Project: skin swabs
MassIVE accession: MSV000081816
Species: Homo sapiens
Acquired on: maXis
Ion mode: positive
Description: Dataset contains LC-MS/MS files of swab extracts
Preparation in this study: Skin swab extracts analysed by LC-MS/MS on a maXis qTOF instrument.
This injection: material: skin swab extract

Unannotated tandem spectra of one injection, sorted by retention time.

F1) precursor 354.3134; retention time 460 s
    77.0018: 8
    99.0616: 7
    111.0621: 10
    113.0755: 3
    117.0731: 17
    131.0864: 7
    147.0814: 4
    187.1488: 7
    190.9260: 10
    199.1481: 9
    203.1438: 7
    203.1814: 6
    216.9215: 7
    228.1179: 6
    236.2440: 6
    251.2299: 7
    262.9914: 7
    275.2378: 7
    288.2007: 6
    289.2591: 4
    294.2349: 5
    295.2746: 3
    296.1174: 6
    299.3455: 5
    313.2968: 24
    314.2850: 5
    331.2982: 100
    332.1611: 3
    332.3058: 37
    333.3002: 7
    349.2998: 4
    352.2810: 7
    352.3408: 6
    352.3833: 8
    354.3160: 94

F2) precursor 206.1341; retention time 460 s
    76.0741: 10
    95.0486: 9
    170.1422: 11
    188.1245: 12
    189.1361: 8
    206.1361: 100

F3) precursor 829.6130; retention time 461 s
    99.0819: 2
    101.0943: 5
    115.0710: 5
    115.1095: 49
    116.1132: 3
    117.0895: 10
    159.1327: 3
    173.1174: 2
    173.1513: 100
    174.1557: 9
    175.1288: 9
    231.1934: 38
    232.2022: 6
    233.1711: 7
    249.2064: 7
    289.2345: 18
    290.2378: 6
    291.2141: 7
    309.2270: 2
    347.2936: 3
    348.2836: 3
    349.2628: 3
    405.3286: 3
    407.2941: 4
    463.3568: 2
    581.4316: 2
    829.6248: 19

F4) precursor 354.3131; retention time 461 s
    80.9454: 4
    99.0589: 4
    101.0438: 6
    103.0605: 6
    115.0614: 5
    130.0728: 6
    131.0925: 6
    140.8677: 4
    147.0782: 5
    163.1109: 6
    167.1207: 4
    181.1920: 5
    184.0684: 7
    195.2017: 4
    234.1817: 2
    245.1176: 4
    267.2510: 4
    271.2444: 7
    279.2382: 4
    293.2693: 4
    295.2762: 10
    299.3357: 3
    303.0121: 4
    311.1578: 4
    313.1746: 4
    313.2207: 3
    313.2837: 7
    315.2806: 4
    331.2531: 4
    331.2954: 44
    332.3047: 18
    332.7215: 1
    334.3757: 2
    349.2839: 4
    352.3835: 4
    354.3173: 100

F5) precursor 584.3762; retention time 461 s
    89.0577: 5
    139.9869: 4
    166.0874: 5
    175.1318: 3
    177.1070: 8
    191.1507: 4
    226.2671: 4
    275.2347: 4
    281.1113: 3
    289.1581: 3
    298.1466: 4
    311.2894: 3
    328.3413: 3
    331.2840: 5
    353.1592: 3
    354.2776: 3
    439.7469: 3
    461.2535: 6
    461.2823: 4
    461.7702: 5
    469.1808: 3
    479.2463: 3
    485.3560: 3
    543.3290: 3
    547.3773: 3
    573.4697: 3
    573.8925: 4
    580.9169: 3
    581.1288: 3
    581.8878: 4
    582.4147: 7
    582.5911: 3
    584.3795: 100

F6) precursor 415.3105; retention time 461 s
    97.1030: 9
    101.0920: 19
    115.0800: 10
    115.1106: 38
    117.0887: 100
    117.1131: 9
    118.0910: 15
    121.0154: 11
    133.0851: 11
    138.1315: 14
    147.0366: 6
    173.1138: 10
    173.1517: 50
    175.1314: 14
    176.1347: 22
    215.1091: 15
    222.1215: 11
    229.1886: 9
    231.1897: 12
    233.1719: 41
    291.2100: 25
    308.0127: 10
    322.8434: 9
    368.2626: 13
    371.8279: 8
    379.2433: 9
    384.0348: 12
    397.3340: 6
    413.3177: 23
    413.3892: 12

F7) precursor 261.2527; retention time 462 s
    81.0679: 12
    83.0814: 6
    86.1022: 6
    93.0690: 11
    95.0843: 49
    97.0966: 5
    107.0817: 12
    109.0989: 43
    111.9565: 6
    121.0975: 15
    123.1143: 52
    125.1288: 18
    135.1135: 25
    137.1321: 33
    149.1322: 20
    151.1475: 56
    163.1439: 23
    164.1478: 2
    165.1579: 16
    177.1683: 6
    178.1661: 9
    179.0965: 2
    189.1659: 6
    191.1781: 21
    203.1639: 2
    205.0535: 2
    205.1930: 33
    206.1923: 9
    243.1199: 6
    261.2544: 100

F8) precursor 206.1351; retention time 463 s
    94.0102: 12
    96.0856: 11
    109.1084: 8
    135.1136: 13
    162.2014: 3
    170.1131: 35
    179.1132: 13
    188.1284: 13
    206.1344: 100

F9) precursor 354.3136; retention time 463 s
    97.0160: 12
    103.0530: 14
    111.0633: 12
    147.0948: 12
    187.0382: 7
    187.1483: 5
    196.8615: 9
    205.1916: 13
    217.1442: 13
    228.1298: 18
    296.3004: 15
    311.2793: 12
    313.2881: 36
    331.2964: 68
    332.3074: 18
    332.9254: 5
    333.0723: 6
    333.2512: 10
    349.3222: 10
    352.1437: 14
    352.3902: 20
    354.3106: 100

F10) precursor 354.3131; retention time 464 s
    99.0600: 14
    99.0733: 8
    101.0405: 19
    115.0548: 10
    125.0777: 14
    125.1318: 9
    126.0748: 7
    131.0863: 8
    147.0827: 12
    173.1305: 5
    228.1125: 14
    248.8475: 8
    263.2255: 7
    270.1248: 14
    295.2419: 6
    295.2699: 12
    313.2846: 35
    314.2885: 12
    331.2428: 7
    331.2998: 100
    332.2518: 6
    332.2888: 6
    332.3224: 9
    333.3008: 17
    335.3305: 11
    339.1217: 10
    352.3944: 20

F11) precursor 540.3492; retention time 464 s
    87.0413: 11
    89.0610: 9
    103.0732: 14
    133.0816: 8
    136.0864: 10
    140.0637: 11
    173.1326: 9
    175.1328: 12
    191.1257: 7
    223.0578: 8
    224.0696: 9
    265.0168: 8
    282.0474: 10
    282.2768: 16
    285.0400: 9
    302.2063: 11
    319.2265: 7
    333.1808: 8
    335.9859: 9
    337.1983: 13
    350.2963: 8
    371.1026: 12
    372.1032: 8
    477.2940: 10
    481.2470: 9
    519.0274: 8
    522.3850: 9
    526.3014: 7
    529.3655: 17
    532.2520: 8
    537.5323: 7
    537.8889: 9
    540.3519: 100

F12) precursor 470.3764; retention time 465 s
    101.0658: 2
    102.0527: 4
    129.0887: 2
    151.0734: 2
    170.1148: 3
    188.1256: 100
    189.1290: 13
    206.1353: 32
    207.1373: 4
    251.1614: 3
    255.1467: 2
    321.2041: 3
    331.1656: 2
    351.2031: 2
    351.6964: 3
    431.8115: 2
    463.3209: 3
    470.3813: 85

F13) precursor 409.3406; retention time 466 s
    92.0809: 16
    95.0842: 16
    145.1194: 19
    163.1464: 20
    175.1417: 13
    178.1672: 15
    187.1445: 17
    195.1770: 20
    197.1212: 13
    203.1796: 12
    205.1647: 17
    229.1801: 7
    233.1871: 20
    239.0659: 13
    241.1521: 20
    255.2103: 8
    268.2221: 11
    281.2173: 15
    305.2274: 15
    339.2247: 23
    361.3122: 14
    366.7551: 7
    390.2913: 9
    391.3310: 10
    407.2492: 14
    407.3643: 15
    409.3452: 100

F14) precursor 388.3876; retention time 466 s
    91.0509: 2
    149.0178: 1
    245.2305: 1
    279.2300: 1
    296.3308: 15
    297.3290: 2
    327.2360: 1
    328.2215: 1
    338.3544: 1
    339.3809: 1
    351.1693: 1
    368.3873: 2
    386.4101: 3
    388.3906: 100

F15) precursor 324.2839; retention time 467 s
    83.0423: 14
    84.0547: 17
    93.0679: 16
    95.0801: 8
    97.0991: 13
    111.0797: 14
    115.0676: 7
    129.0915: 17
    130.0983: 15
    135.1161: 40
    137.1343: 13
    139.1111: 9
    140.1160: 13
    143.1143: 13
    144.9263: 8
    149.1257: 15
    157.1183: 10
    175.1455: 10
    177.1612: 7
    185.1599: 10
    191.1757: 8
    199.1688: 9
    200.1681: 10
    209.1804: 6
    230.0552: 10
    242.8558: 8
    247.2383: 23
    248.2468: 8
    256.8160: 7
    265.2480: 100
    266.2430: 17
    267.2566: 18
    279.3439: 6
    281.3000: 10
    283.2601: 53
    284.2931: 8

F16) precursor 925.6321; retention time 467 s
    182.9941: 2
    247.0011: 1
    259.9155: 1
    265.1583: 1
    315.2495: 1
    319.9249: 2
    321.9247: 1
    347.1535: 1
    402.9507: 1
    405.2614: 1
    441.3768: 1
    451.9391: 1
    484.3843: 1
    550.3206: 1
    565.9583: 1
    566.9357: 1
    657.9737: 1
    677.9685: 5
    678.9590: 1
    699.9567: 1
    744.4100: 1
    789.9894: 3
    790.9951: 2
    792.0203: 1
    797.5373: 1
    809.0004: 1
    819.5792: 1
    868.5340: 1
    921.6630: 2
    921.6951: 2
    922.0071: 38
    922.2216: 1
    923.0080: 19
    923.6605: 8
    923.9951: 3
    925.6407: 100

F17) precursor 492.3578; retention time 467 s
    89.0586: 29
    95.0872: 23
    97.0590: 23
    99.0773: 17
    103.0720: 24
    115.0893: 12
    131.1045: 22
    143.1040: 18
    144.0763: 19
    153.0874: 12
    175.1351: 14
    185.1655: 20
    185.1834: 15
    195.1185: 12
    199.0875: 12
    205.1432: 30
    207.0124: 12
    220.1613: 22
    225.2565: 29
    233.1684: 29
    262.1427: 21
    279.2000: 20
    317.9654: 12
    387.2223: 15
    410.9842: 11
    413.2878: 14
    445.2739: 20
    449.3255: 31
    449.3710: 17
    487.5575: 12
    490.3108: 17
    490.3483: 13
    492.3627: 100

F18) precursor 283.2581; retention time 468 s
    85.0975: 20
    93.0671: 22
    95.0657: 16
    95.0820: 46
    99.1142: 37
    109.0983: 22
    111.1198: 23
    121.1049: 25
    125.0927: 21
    129.0906: 17
    135.0983: 20
    139.1087: 28
    140.1128: 18
    143.1022: 26
    149.1273: 49
    152.0507: 23
    153.1248: 60
    153.1602: 23
    155.1795: 74
    157.1163: 26
    159.1199: 24
    167.1443: 57
    177.1599: 44
    181.1548: 43
    185.1567: 24
    191.1730: 28
    195.1723: 18
    227.1916: 28
    228.1983: 31
    243.9266: 16
    247.2430: 100
    248.2382: 19
    261.8912: 14
    265.2564: 97
    265.3269: 30
    266.2582: 27

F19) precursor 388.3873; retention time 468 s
    228.1139: 3
    238.0709: 1
    296.3304: 12
    297.3291: 5
    327.1434: 2
    331.1331: 2
    350.3777: 1
    369.3944: 2
    386.3930: 1
    388.3924: 100

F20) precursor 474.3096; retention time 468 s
    98.9818: 46
    103.0647: 39
    103.0720: 51
    129.1234: 15
    143.1029: 40
    150.1234: 36
    155.0857: 56
    185.2090: 61
    205.1478: 100
    207.1660: 43
    219.1660: 38
    221.1490: 34
    247.1689: 53
    251.0518: 27
    333.2349: 14
    363.1636: 36
    367.3652: 35
    377.2074: 40
    389.1306: 30
    399.1466: 36
    413.7081: 26
    423.2206: 22
    427.3002: 43
    439.3041: 39
    452.7847: 20
    455.3742: 23
    470.0810: 23
    471.2197: 24
    471.3014: 19
    471.3578: 34
    471.8618: 45
    472.3714: 45

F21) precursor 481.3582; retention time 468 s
    104.0759: 27
    118.0945: 35
    119.0928: 8
    131.1030: 22
    171.0973: 18
    189.9606: 25
    191.1340: 25
    203.0647: 28
    203.1791: 15
    226.9431: 14
    243.2318: 12
    249.9220: 15
    250.1830: 27
    275.2277: 15
    283.2612: 22
    321.0640: 18
    323.2297: 17
    338.0105: 17
    345.1799: 17
    361.2029: 29
    411.3741: 27
    420.2258: 16
    420.8193: 19
    422.6814: 8
    423.3697: 56
    439.3143: 21
    441.3740: 99
    442.3740: 22
    443.3551: 18
    447.2172: 19
    475.2682: 14
    479.3508: 35
    481.3645: 100

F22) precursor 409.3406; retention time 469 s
    97.0975: 31
    133.0815: 19
    148.1164: 20
    171.1147: 29
    175.1499: 40
    177.1140: 20
    181.9932: 20
    189.1239: 32
    189.1641: 46
    191.2348: 38
    195.1691: 33
    203.1810: 49
    206.1494: 31
    244.0627: 21
    245.2181: 26
    248.2563: 41
    266.1331: 32
    273.0702: 22
    286.2223: 16
    299.2370: 24
    321.2558: 19
    325.1615: 33
    325.2784: 32
    338.0957: 18
    341.2592: 16
    365.1819: 26
    369.2088: 21
    377.2132: 21
    388.0362: 34
    389.9211: 22
    390.3044: 20
    391.3422: 17
    392.2952: 24
    407.0755: 17
    407.1425: 29
    409.3410: 100

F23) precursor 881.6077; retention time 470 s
    178.1102: 6
    196.8592: 5
    245.9292: 5
    266.1031: 7
    271.2263: 5
    285.1698: 4
    313.9294: 4
    334.0805: 5
    341.9878: 4
    423.2293: 6
    423.3609: 6
    429.7466: 4
    480.4440: 3
    483.1876: 5
    555.4124: 6
    583.3890: 9
    597.1959: 11
    603.4020: 5
    612.6299: 3
    628.3541: 5
    657.3033: 4
    675.8234: 7
    710.4033: 4
    760.9365: 4
    761.5224: 4
    765.0083: 11
    780.5737: 5
    794.5916: 5
    820.5662: 6
    838.6025: 3
    865.2278: 3
    872.5553: 3
    877.5621: 8
    877.6582: 7
    879.5991: 10
    881.6088: 100

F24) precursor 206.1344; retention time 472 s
    188.1285: 10
    206.1349: 100

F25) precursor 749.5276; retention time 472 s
    171.1679: 1
    221.1395: 1
    232.0529: 1
    239.0905: 1
    278.2053: 1
    287.1207: 1
    306.2405: 1
    326.2382: 1
    331.7902: 1
    343.2039: 1
    409.2673: 1
    421.3506: 1
    433.2353: 1
    433.3302: 1
    475.4282: 1
    481.3658: 1
    487.8221: 1
    546.6084: 1
    557.3770: 1
    560.7893: 1
    567.4462: 1
    591.3843: 1
    630.4424: 1
    649.4207: 1
    655.2747: 1
    677.4659: 1
    693.4984: 1
    716.4042: 1
    735.4827: 1
    745.4561: 1
    745.9557: 1
    746.5750: 1
    747.4310: 1
    747.5208: 3
    747.5922: 1
    749.5369: 100

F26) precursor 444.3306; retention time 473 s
    97.0979: 7
    99.0791: 10
    101.0980: 9
    115.1130: 65
    117.0891: 100
    118.0916: 14
    137.1060: 6
    148.1217: 6
    157.9998: 7
    158.1183: 7
    161.1272: 5
    173.1505: 24
    174.1527: 13
    175.1326: 65
    176.1382: 6
    183.1814: 5
    187.1359: 7
    190.1646: 7
    212.2314: 9
    218.2006: 8
    223.0595: 6
    233.1686: 26
    245.1969: 7
    291.2194: 16
    309.2289: 12
    339.3334: 6
    349.2599: 9
    387.1274: 6
    402.8503: 7
    421.2304: 7
    424.3665: 6
    426.3947: 8
    441.3702: 6
    442.3375: 6
    442.3785: 40
    444.3370: 5

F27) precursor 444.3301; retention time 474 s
    92.0539: 6
    101.0967: 11
    105.0649: 8
    107.0820: 6
    115.0722: 16
    115.1088: 21
    117.0896: 100
    117.1120: 6
    119.0850: 6
    134.1008: 12
    145.1185: 6
    158.1212: 6
    173.1493: 20
    174.1349: 7
    174.1513: 7
    175.1305: 93
    176.1365: 12
    203.1764: 6
    204.1837: 8
    205.1863: 6
    215.1645: 11
    217.1880: 6
    231.1468: 6
    231.1970: 9
    233.1724: 18
    234.1753: 8
    273.2014: 6
    291.2191: 26
    309.2241: 8
    349.2617: 13
    367.4349: 9
    407.2995: 11
    425.3759: 9
    441.3652: 12
    441.4776: 6
    442.3699: 19

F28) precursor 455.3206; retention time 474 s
    81.0286: 53
    101.0931: 8
    115.1096: 83
    116.1164: 26
    117.0886: 27
    137.1296: 9
    155.0189: 9
    173.1560: 100
    173.1813: 11
    174.1517: 9
    175.1320: 23
    185.1378: 16
    219.1918: 9
    231.1906: 33
    232.1973: 16
    233.1744: 21
    243.1763: 14
    289.2444: 8
    290.2428: 22
    311.2122: 26
    347.2753: 33
    347.3243: 8
    369.2559: 16
    370.2478: 9
    389.2455: 14
    419.2159: 9
    424.3266: 8
    427.3116: 18
    429.2802: 12
    445.3136: 9
    452.8035: 9

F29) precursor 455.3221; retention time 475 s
    81.0287: 34
    82.0285: 9
    115.1104: 100
    117.0888: 21
    173.1487: 50
    175.1282: 13
    176.1262: 11
    226.2104: 9
    231.1635: 10
    231.1913: 38
    232.2056: 13
    233.1750: 12
    248.1943: 8
    308.2440: 11
    312.2224: 8
    347.2779: 29
    369.2704: 10
    371.2349: 9
    380.2917: 9
    388.2816: 11
    420.2667: 11
    427.3000: 9
    429.2761: 34
    445.3117: 14
    447.2962: 11
    453.3508: 12

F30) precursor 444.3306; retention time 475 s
    97.0990: 8
    99.0778: 8
    101.0925: 10
    115.1100: 51
    116.8675: 5
    117.0882: 85
    118.0958: 6
    147.0988: 8
    157.1202: 5
    164.1456: 8
    173.1523: 31
    175.1297: 100
    176.1357: 9
    201.1583: 5
    233.1725: 22
    234.2027: 6
    235.1857: 6
    240.0365: 4
    262.1151: 4
    289.2455: 5
    291.2155: 18
    295.0885: 4
    297.2692: 5
    332.7244: 3
    348.1380: 5
    349.2610: 9
    353.2765: 3
    362.1338: 4
    367.2685: 3
    385.2893: 4
    401.7060: 6
    402.1074: 6
    407.3049: 5
    425.3681: 8
    441.8101: 5
    444.3351: 6

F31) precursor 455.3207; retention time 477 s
    81.0293: 16
    95.0845: 21
    101.0947: 12
    111.0802: 12
    115.1093: 100
    116.1118: 15
    117.0911: 41
    149.0518: 12
    159.1368: 15
    173.1513: 72
    175.1336: 60
    178.8750: 12
    185.1293: 13
    188.1125: 16
    191.1857: 11
    214.1489: 24
    231.1921: 60
    232.1946: 14
    233.1988: 12
    236.1337: 10
    249.2019: 11
    265.0485: 17
    289.2414: 16
    307.2347: 13
    307.2580: 11
    311.2181: 17
    339.0907: 12
    347.2815: 12
    348.2678: 11
    369.2631: 14
    380.7854: 15
    418.2094: 10
    421.3360: 14
    429.2777: 22
    446.3026: 13
    455.3205: 20

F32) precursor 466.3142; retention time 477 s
    103.0761: 4
    173.1490: 6
    175.1318: 3
    177.1058: 2
    226.2219: 4
    240.2371: 5
    268.1702: 3
    278.7095: 3
    301.0469: 5
    301.7109: 6
    311.1268: 2
    321.2975: 4
    333.1473: 2
    347.2717: 4
    385.8970: 2
    389.2340: 2
    397.6941: 3
    401.7818: 2
    403.3181: 3
    417.1611: 3
    430.8145: 3
    441.9712: 3
    443.8222: 3
    466.3175: 100

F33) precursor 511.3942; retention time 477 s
    81.0269: 14
    103.0741: 10
    121.0632: 15
    133.9264: 8
    135.0788: 24
    175.1313: 13
    190.8984: 8
    191.1035: 10
    191.1804: 7
    193.1212: 9
    194.1577: 8
    228.1686: 11
    233.1704: 8
    233.1833: 9
    247.1455: 8
    251.1684: 7
    252.0034: 7
    256.8340: 6
    261.2222: 100
    262.2184: 21
    262.2578: 7
    263.2260: 10
    270.2376: 9
    319.2602: 39
    320.2092: 11
    320.2709: 6
    353.2426: 7
    375.2973: 5
    377.2890: 8
    387.2174: 9
    393.2090: 10
    396.2973: 7
    462.3826: 8
    477.1805: 6
    509.3303: 6
    509.4796: 9

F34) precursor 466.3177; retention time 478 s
    113.1309: 38
    115.1116: 26
    118.0933: 32
    121.0614: 31
    129.9695: 7
    151.0482: 29
    162.0416: 33
    201.1233: 33
    207.1741: 36
    226.2079: 19
    239.1405: 14
    241.9279: 21
    271.2579: 28
    277.8348: 25
    279.1780: 25
    280.8974: 9
    299.0858: 31
    301.0537: 21
    322.2199: 25
    328.3208: 18
    328.7689: 29
    346.9683: 29
    369.2662: 19
    387.2590: 14
    431.3298: 25
    463.4165: 33
    466.3181: 100

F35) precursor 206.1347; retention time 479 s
    124.0717: 8
    170.1116: 8
    188.0764: 7
    188.1236: 16
    206.1367: 100

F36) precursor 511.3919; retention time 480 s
    121.0597: 13
    133.0829: 19
    149.0855: 17
    177.1051: 8
    186.0717: 11
    186.1106: 12
    191.1388: 12
    207.9485: 10
    219.8930: 6
    223.9813: 10
    237.9580: 11
    241.8622: 8
    243.2165: 14
    244.9842: 19
    251.1599: 13
    261.2163: 100
    274.7995: 13
    287.2529: 7
    319.2644: 14
    377.3043: 10
    403.7563: 12
    411.1979: 12
    445.2779: 11
    446.3499: 10
    455.4317: 10
    465.0240: 14
    468.4003: 10
    469.3952: 8
    472.2362: 11
    473.2385: 17
    474.2369: 11
    491.3717: 9
    508.4398: 36
    509.3367: 32
    509.4315: 9
    509.8272: 15

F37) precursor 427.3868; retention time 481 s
    95.0836: 17
    97.1005: 14
    105.0710: 12
    107.0828: 12
    109.0987: 21
    135.1131: 25
    149.1316: 15
    163.1457: 22
    169.1016: 12
    172.8766: 15
    176.8532: 9
    177.1636: 11
    191.1794: 22
    192.1777: 12
    203.1788: 19
    205.1899: 44
    206.1651: 13
    206.1970: 13
    215.2024: 19
    219.1857: 10
    219.2099: 39
    220.2262: 10
    231.2111: 10
    243.2047: 10
    245.2278: 15
    247.2360: 14
    257.2291: 14
    271.2368: 9
    273.2702: 15
    275.8757: 11
    310.9283: 9
    385.2639: 11
    402.8251: 9
    409.3491: 13
    409.3850: 40
    427.3922: 100

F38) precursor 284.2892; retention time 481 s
    85.0601: 13
    85.0986: 100
    86.1076: 13
    99.1132: 47
    113.1297: 60
    114.1317: 10
    127.1450: 40
    141.1611: 19
    142.1660: 12
    155.1763: 16
    167.9235: 9
    169.1906: 35
    169.2211: 11
    183.2073: 18
    186.0751: 10
    205.1578: 10
    213.8982: 6
    225.2646: 10
    226.2585: 11
    228.0991: 8
    238.8794: 12
    248.2466: 11
    261.8997: 10

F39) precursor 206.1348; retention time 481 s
    170.1166: 53
    188.1248: 100
    189.1313: 67
    190.1432: 24

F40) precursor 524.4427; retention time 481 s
    99.0780: 22
    117.0918: 100
    145.1221: 32
    157.1203: 39
    161.1098: 23
    175.1273: 16
    176.1277: 14
    177.1105: 18
    181.0826: 14
    201.1628: 16
    211.9062: 13
    213.0112: 17
    217.1791: 23
    233.1756: 59
    263.1445: 16
    282.2797: 19
    295.8209: 15
    312.9398: 18
    316.2375: 18
    323.2682: 15
    326.2215: 15
    327.3244: 13
    329.3238: 19
    349.2474: 16
    441.6682: 13
    443.3316: 15
    454.3655: 21
    463.3063: 13
    468.5120: 16
    481.2742: 16
    481.3613: 40
    482.2595: 16
    502.1621: 16
    507.4303: 33
    522.6494: 20
    524.4498: 50
